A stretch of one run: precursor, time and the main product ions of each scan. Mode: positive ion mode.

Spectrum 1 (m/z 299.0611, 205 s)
59.085 (5), 64.059 (7), 90.124 (5), 93.081 (6), 157.839 (6), 253.196 (9), 264.323 (6), 281.050 (7), 299.061 (100)

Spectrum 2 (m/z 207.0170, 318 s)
80.948 (7), 84.960 (20), 115.964 (100), 125.986 (5), 133.974 (27), 156.990 (5), 165.113 (15), 165.991 (7), 184.001 (5), 190.097 (6)

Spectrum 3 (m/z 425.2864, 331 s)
74.910 (5), 90.976 (12), 98.101 (6), 213.095 (7), 333.730 (7), 335.728 (7), 346.135 (7), 425.286 (100)

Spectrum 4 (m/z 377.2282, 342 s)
57.070 (100), 100.075 (16), 137.839 (4), 156.138 (88)

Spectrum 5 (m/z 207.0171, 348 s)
84.960 (9), 115.964 (100), 116.972 (4), 133.974 (28), 148.087 (4), 165.114 (14), 165.991 (7), 166.097 (4), 184.001 (12), 190.097 (3)

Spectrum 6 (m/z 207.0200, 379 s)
80.948 (4), 84.960 (10), 115.964 (100), 116.972 (5), 124.087 (3), 133.975 (32), 156.990 (6), 165.113 (7), 165.990 (10), 184.001 (13)

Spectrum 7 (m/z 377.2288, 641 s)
57.070 (100), 100.076 (15), 156.138 (76), 157.142 (3)

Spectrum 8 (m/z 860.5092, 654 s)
81.070 (3), 86.097 (17), 95.085 (4), 102.092 (3), 104.107 (4), 184.073 (100), 203.859 (2), 263.727 (2), 268.004 (18), 283.999 (23)

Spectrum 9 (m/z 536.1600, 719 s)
91.057 (21), 149.045 (7), 167.055 (41), 239.095 (8), 281.050 (16), 299.061 (100), 300.063 (6), 344.976 (19), 359.028 (6), 415.041 (14)

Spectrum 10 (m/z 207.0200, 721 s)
58.065 (5), 115.964 (100), 124.087 (5), 133.974 (28), 148.086 (9), 156.990 (4), 165.114 (21), 165.991 (9), 184.001 (13), 190.097 (5)

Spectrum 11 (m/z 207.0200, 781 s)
58.066 (8), 115.964 (100), 124.087 (5), 133.974 (23), 148.087 (9), 156.990 (4), 165.113 (18), 165.991 (9), 184.001 (13), 190.096 (5)

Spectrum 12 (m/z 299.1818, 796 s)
87.908 (7), 90.977 (16), 103.134 (6), 137.877 (6), 299.181 (100)

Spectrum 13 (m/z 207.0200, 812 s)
115.964 (100), 124.087 (3), 133.974 (28), 148.087 (5), 165.114 (15), 165.990 (9), 174.039 (3), 184.001 (11)

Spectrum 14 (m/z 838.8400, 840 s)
52.044 (6), 90.977 (65), 111.117 (6), 146.981 (12), 158.964 (61), 165.018 (6), 184.073 (64), 226.951 (100), 362.925 (10), 378.195 (8)

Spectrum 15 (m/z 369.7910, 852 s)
58.897 (4), 90.976 (7), 107.967 (100), 284.813 (29), 302.902 (5), 322.837 (5)

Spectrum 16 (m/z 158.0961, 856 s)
57.070 (2), 64.978 (2), 74.938 (2), 76.933 (8), 90.976 (37), 102.091 (9), 115.964 (5), 117.959 (24), 135.970 (10), 158.096 (100)

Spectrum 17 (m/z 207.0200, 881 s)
115.964 (100), 116.972 (4), 133.974 (28), 156.991 (5), 165.991 (8), 184.001 (13)

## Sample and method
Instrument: Q Exactive
Run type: blank
Dataset: ABX 3D Mouse Plates 22-28
MassIVE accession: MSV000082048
